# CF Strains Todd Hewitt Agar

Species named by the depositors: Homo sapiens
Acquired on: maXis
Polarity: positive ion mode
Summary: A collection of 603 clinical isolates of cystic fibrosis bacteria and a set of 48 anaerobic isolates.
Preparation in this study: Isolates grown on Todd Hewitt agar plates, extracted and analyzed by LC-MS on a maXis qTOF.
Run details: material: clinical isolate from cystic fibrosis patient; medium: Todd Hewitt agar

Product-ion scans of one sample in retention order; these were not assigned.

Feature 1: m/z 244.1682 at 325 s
{130.066, 36}
{159.068, 100}
{169.081, 21}
{172.076, 34}
{173.079, 20}
{184.077, 67}
{185.079, 26}
{186.090, 15}
{198.090, 17}
{244.172, 35}

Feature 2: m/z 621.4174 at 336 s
{101.079, 19}
{137.081, 13}
{149.014, 14}
{241.098, 13}
{280.992, 13}
{326.218, 13}
{362.244, 13}
{413.261, 14}
{450.710, 16}
{621.418, 100}

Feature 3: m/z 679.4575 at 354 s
{266.161, 10}
{313.991, 10}
{384.816, 9}
{411.855, 11}
{500.888, 10}
{509.511, 16}
{535.087, 11}
{562.048, 12}
{592.997, 11}
{679.455, 100}

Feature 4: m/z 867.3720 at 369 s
{176.050, 5}
{200.901, 4}
{232.927, 4}
{437.197, 5}
{453.168, 100}
{453.249, 4}
{454.171, 29}
{455.170, 11}
{456.171, 8}
{522.122, 4}

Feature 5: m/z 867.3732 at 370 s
{258.722, 4}
{267.125, 4}
{428.135, 4}
{437.199, 4}
{453.170, 100}
{454.170, 33}
{455.172, 16}
{475.842, 4}
{596.605, 4}
{695.051, 4}

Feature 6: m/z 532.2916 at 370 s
{118.088, 17}
{119.084, 14}
{135.082, 9}
{217.055, 11}
{264.032, 9}
{287.784, 9}
{347.909, 11}
{429.271, 9}
{437.193, 100}
{438.195, 45}

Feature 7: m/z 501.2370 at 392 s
{116.073, 11}
{315.306, 15}
{317.140, 27}
{335.153, 100}
{336.153, 35}
{353.162, 28}
{354.172, 32}
{357.155, 14}
{409.192, 68}
{410.192, 20}

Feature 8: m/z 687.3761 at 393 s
{317.147, 22}
{323.157, 9}
{335.151, 11}
{336.154, 10}
{353.170, 11}
{354.165, 8}
{409.188, 100}
{410.192, 39}
{479.094, 8}
{549.497, 10}

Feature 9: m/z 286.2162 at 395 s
{131.078, 10}
{159.069, 49}
{159.102, 10}
{160.072, 12}
{172.076, 37}
{184.074, 21}
{185.082, 17}
{186.095, 10}
{284.203, 18}
{286.216, 100}

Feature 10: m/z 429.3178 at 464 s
{155.068, 11}
{174.930, 12}
{202.115, 12}
{220.961, 12}
{235.104, 11}
{357.229, 11}
{371.063, 19}
{371.235, 14}
{427.185, 11}
{429.316, 100}

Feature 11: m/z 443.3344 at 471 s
{120.076, 13}
{158.023, 14}
{165.095, 11}
{175.030, 11}
{184.962, 10}
{286.955, 11}
{300.287, 12}
{341.318, 16}
{441.666, 12}
{443.333, 100}

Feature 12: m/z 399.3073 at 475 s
{111.114, 12}
{124.031, 16}
{134.997, 9}
{146.085, 12}
{215.117, 10}
{283.269, 10}
{313.224, 12}
{331.094, 14}
{356.215, 9}
{399.307, 100}

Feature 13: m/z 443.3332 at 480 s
{105.067, 12}
{134.996, 11}
{196.811, 13}
{206.916, 10}
{212.243, 11}
{219.174, 16}
{317.956, 14}
{399.218, 12}
{441.222, 12}
{443.333, 100}

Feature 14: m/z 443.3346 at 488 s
{95.085, 9}
{107.964, 10}
{139.074, 8}
{149.019, 8}
{171.074, 10}
{242.944, 8}
{273.015, 11}
{292.786, 9}
{331.210, 9}
{443.332, 100}

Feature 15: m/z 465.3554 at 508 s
{83.087, 16}
{109.095, 14}
{123.111, 15}
{204.794, 14}
{234.121, 15}
{310.307, 14}
{311.297, 35}
{312.308, 14}
{368.352, 44}
{465.349, 100}

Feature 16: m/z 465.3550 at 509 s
{102.089, 11}
{123.116, 11}
{281.048, 12}
{296.337, 11}
{311.297, 45}
{353.233, 11}
{368.349, 32}
{396.184, 15}
{463.355, 11}
{465.353, 100}

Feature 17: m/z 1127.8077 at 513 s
{139.055, 15}
{200.946, 14}
{299.295, 17}
{370.175, 15}
{437.185, 15}
{465.353, 100}
{466.357, 71}
{466.426, 26}
{468.054, 15}
{588.075, 14}

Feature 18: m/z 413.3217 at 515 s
{102.054, 12}
{145.046, 12}
{157.084, 14}
{161.137, 11}
{184.887, 12}
{233.853, 16}
{278.963, 13}
{292.269, 13}
{374.056, 12}
{413.323, 100}

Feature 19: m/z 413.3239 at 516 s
{57.996, 14}
{95.085, 14}
{100.082, 10}
{137.967, 10}
{164.926, 12}
{259.199, 12}
{327.077, 13}
{331.210, 14}
{357.151, 13}
{413.324, 100}

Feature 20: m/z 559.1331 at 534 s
{87.045, 10}
{242.288, 11}
{280.929, 12}
{285.015, 10}
{303.045, 10}
{309.212, 10}
{357.072, 10}
{400.761, 13}
{488.773, 10}
{559.128, 100}

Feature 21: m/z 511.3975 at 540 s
{97.102, 15}
{103.076, 14}
{181.954, 15}
{183.209, 16}
{189.097, 15}
{205.156, 14}
{245.090, 17}
{400.296, 15}
{509.336, 27}
{511.396, 100}

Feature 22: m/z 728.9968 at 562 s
{233.170, 6}
{585.485, 7}
{589.522, 15}
{669.021, 7}
{685.435, 100}
{686.438, 57}
{687.444, 16}
{688.438, 8}
{726.503, 8}
{728.997, 15}

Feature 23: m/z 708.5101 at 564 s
{385.180, 17}
{495.266, 38}
{496.271, 26}
{551.327, 100}
{563.504, 48}
{564.507, 31}
{607.396, 34}
{608.397, 29}
{663.454, 62}
{664.456, 22}

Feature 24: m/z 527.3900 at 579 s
{137.055, 10}
{184.891, 15}
{185.893, 10}
{187.152, 9}
{294.183, 9}
{371.152, 9}
{486.331, 9}
{525.224, 9}
{525.265, 9}
{527.393, 100}

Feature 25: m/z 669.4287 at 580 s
{87.045, 47}
{176.137, 19}
{203.125, 35}
{229.144, 34}
{258.161, 28}
{415.238, 20}
{497.291, 17}
{608.393, 18}
{666.945, 21}
{669.427, 100}

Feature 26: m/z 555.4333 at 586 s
{180.135, 19}
{184.890, 20}
{190.120, 25}
{234.116, 33}
{236.126, 100}
{252.123, 31}
{254.138, 49}
{285.008, 19}
{391.283, 70}
{392.278, 21}

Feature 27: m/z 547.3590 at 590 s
{157.083, 93}
{158.013, 13}
{158.086, 16}
{297.279, 13}
{301.141, 16}
{302.142, 15}
{309.250, 13}
{413.264, 100}
{413.317, 15}
{414.269, 29}

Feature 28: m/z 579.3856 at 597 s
{175.109, 7}
{211.205, 7}
{216.926, 8}
{342.763, 10}
{401.087, 7}
{413.269, 9}
{445.723, 7}
{577.371, 14}
{577.539, 8}
{579.384, 100}

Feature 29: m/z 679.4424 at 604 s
{99.098, 16}
{239.089, 20}
{351.251, 16}
{354.395, 19}
{535.467, 16}
{536.481, 31}
{551.332, 18}
{676.463, 20}
{677.413, 73}
{679.441, 100}

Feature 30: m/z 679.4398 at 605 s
{138.135, 16}
{222.082, 17}
{239.093, 24}
{344.772, 16}
{477.314, 17}
{535.471, 23}
{536.470, 44}
{537.480, 20}
{677.410, 68}
{679.441, 100}

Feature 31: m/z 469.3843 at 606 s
{125.096, 14}
{163.904, 14}
{165.164, 12}
{176.077, 16}
{184.889, 13}
{341.333, 11}
{425.280, 12}
{438.076, 12}
{466.280, 10}
{469.385, 100}

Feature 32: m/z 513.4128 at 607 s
{157.072, 3}
{277.732, 3}
{389.307, 3}
{391.671, 3}
{434.861, 4}
{457.288, 3}
{470.376, 3}
{510.346, 3}
{511.366, 3}
{513.411, 100}

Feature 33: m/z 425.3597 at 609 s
{88.044, 5}
{90.978, 4}
{96.922, 4}
{131.085, 4}
{184.891, 4}
{282.273, 6}
{309.156, 5}
{334.976, 4}
{381.295, 4}
{425.360, 100}

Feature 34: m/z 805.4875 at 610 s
{131.035, 23}
{415.175, 100}
{416.180, 25}
{471.241, 32}
{472.248, 20}
{527.293, 64}
{528.312, 16}
{563.230, 38}
{581.245, 36}
{620.325, 15}

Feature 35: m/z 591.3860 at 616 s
{211.058, 28}
{213.073, 19}
{367.139, 16}
{475.302, 17}
{479.259, 18}
{481.298, 18}
{532.376, 16}
{588.551, 17}
{589.464, 15}
{591.383, 100}

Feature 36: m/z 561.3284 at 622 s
{90.978, 21}
{226.109, 19}
{282.281, 22}
{365.008, 21}
{517.336, 20}
{523.329, 26}
{536.344, 20}
{559.383, 62}
{559.513, 88}
{561.329, 100}

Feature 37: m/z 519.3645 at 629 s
{126.029, 17}
{176.071, 16}
{251.026, 18}
{307.111, 47}
{407.236, 53}
{516.332, 17}
{517.332, 24}
{517.365, 16}
{517.455, 18}
{519.364, 100}

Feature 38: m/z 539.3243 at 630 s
{133.994, 15}
{260.166, 15}
{281.297, 17}
{282.280, 100}
{283.283, 18}
{299.300, 42}
{441.219, 19}
{497.282, 36}
{498.276, 25}
{539.327, 16}

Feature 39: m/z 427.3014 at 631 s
{112.086, 13}
{140.069, 11}
{147.098, 13}
{158.984, 12}
{175.028, 13}
{245.847, 12}
{293.283, 14}
{306.947, 11}
{381.397, 13}
{427.303, 100}

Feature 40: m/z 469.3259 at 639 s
{82.944, 45}
{90.978, 38}
{154.086, 35}
{176.063, 38}
{184.886, 65}
{198.913, 38}
{215.209, 37}
{284.813, 41}
{426.329, 38}
{469.332, 100}

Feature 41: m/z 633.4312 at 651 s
{128.947, 11}
{158.964, 11}
{242.300, 12}
{400.999, 11}
{409.180, 15}
{487.406, 13}
{521.302, 22}
{522.317, 17}
{631.414, 11}
{633.430, 100}

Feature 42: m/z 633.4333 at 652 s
{253.129, 12}
{291.988, 9}
{332.979, 9}
{409.183, 15}
{497.110, 9}
{521.304, 14}
{522.299, 18}
{523.315, 18}
{631.402, 16}
{633.433, 100}

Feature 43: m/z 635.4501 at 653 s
{87.044, 11}
{210.118, 11}
{226.954, 11}
{249.064, 11}
{409.182, 20}
{410.189, 12}
{521.303, 12}
{523.327, 14}
{633.439, 95}
{635.448, 100}

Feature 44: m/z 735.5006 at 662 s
{193.082, 11}
{226.956, 17}
{239.094, 34}
{257.102, 14}
{270.976, 12}
{617.509, 12}
{676.501, 13}
{733.489, 41}
{733.994, 14}
{735.499, 100}

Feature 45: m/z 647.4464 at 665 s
{211.059, 32}
{229.070, 24}
{276.158, 14}
{286.145, 32}
{304.152, 25}
{305.157, 17}
{378.224, 13}
{423.200, 13}
{587.428, 17}
{647.444, 100}

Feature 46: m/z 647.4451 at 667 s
{227.951, 8}
{229.070, 15}
{304.156, 14}
{311.027, 15}
{324.913, 9}
{330.169, 10}
{518.349, 16}
{587.444, 9}
{645.479, 9}
{647.446, 100}

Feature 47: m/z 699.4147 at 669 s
{90.982, 11}
{108.912, 5}
{226.956, 8}
{228.153, 5}
{340.005, 5}
{417.255, 5}
{437.768, 6}
{589.308, 10}
{645.374, 12}
{699.415, 100}

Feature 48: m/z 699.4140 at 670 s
{172.980, 11}
{215.137, 12}
{226.949, 17}
{229.138, 11}
{258.159, 21}
{363.012, 11}
{417.210, 11}
{589.303, 13}
{645.365, 11}
{699.417, 100}

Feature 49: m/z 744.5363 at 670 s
{87.044, 22}
{97.104, 16}
{197.115, 15}
{205.084, 21}
{252.089, 15}
{658.404, 16}
{700.421, 15}
{739.770, 15}
{742.525, 50}
{744.539, 100}

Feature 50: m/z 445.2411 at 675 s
{90.977, 12}
{140.972, 12}
{176.066, 13}
{211.043, 14}
{226.953, 14}
{341.192, 20}
{399.234, 17}
{400.237, 12}
{443.339, 30}
{445.240, 100}

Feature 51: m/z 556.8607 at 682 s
{113.110, 34}
{132.990, 36}
{203.120, 45}
{216.924, 100}
{226.952, 84}
{362.922, 39}
{390.981, 37}
{553.852, 38}
{554.460, 40}
{554.898, 36}

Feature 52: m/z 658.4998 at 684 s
{216.920, 12}
{218.920, 11}
{224.170, 11}
{225.081, 16}
{226.949, 11}
{432.240, 12}
{544.362, 34}
{655.438, 12}
{656.482, 100}
{658.499, 84}

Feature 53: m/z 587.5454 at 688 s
{158.965, 21}
{168.891, 10}
{216.925, 18}
{217.074, 10}
{226.947, 13}
{286.964, 10}
{459.327, 21}
{517.406, 13}
{560.926, 11}
{587.545, 100}

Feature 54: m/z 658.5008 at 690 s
{90.976, 5}
{216.923, 5}
{225.073, 5}
{226.952, 5}
{434.259, 10}
{544.359, 6}
{546.375, 21}
{547.382, 6}
{656.484, 10}
{658.502, 100}

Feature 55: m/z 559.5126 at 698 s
{90.977, 16}
{162.043, 12}
{175.042, 13}
{226.951, 22}
{357.264, 11}
{390.953, 11}
{468.240, 12}
{515.310, 32}
{553.523, 11}
{559.514, 100}

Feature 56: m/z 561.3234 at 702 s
{206.921, 14}
{222.980, 15}
{226.951, 16}
{282.284, 19}
{310.309, 16}
{431.856, 13}
{515.318, 15}
{559.379, 49}
{559.514, 100}
{561.321, 79}

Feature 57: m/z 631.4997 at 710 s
{72.903, 20}
{158.968, 20}
{226.951, 29}
{474.317, 100}
{475.320, 45}
{530.378, 57}
{530.448, 18}
{531.380, 47}
{586.441, 57}
{587.444, 38}

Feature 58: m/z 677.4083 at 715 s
{175.035, 14}
{216.923, 14}
{252.871, 14}
{254.984, 15}
{268.305, 14}
{276.164, 19}
{338.824, 14}
{674.606, 14}
{675.463, 14}
{677.403, 100}

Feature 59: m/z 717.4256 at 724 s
{120.962, 16}
{175.034, 12}
{227.952, 17}
{234.134, 12}
{312.044, 12}
{497.281, 100}
{497.350, 13}
{498.288, 41}
{575.509, 23}
{717.429, 34}

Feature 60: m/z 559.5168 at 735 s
{90.976, 20}
{156.943, 22}
{158.966, 31}
{200.945, 40}
{216.922, 47}
{218.923, 44}
{226.952, 43}
{557.380, 19}
{557.445, 24}
{559.517, 100}
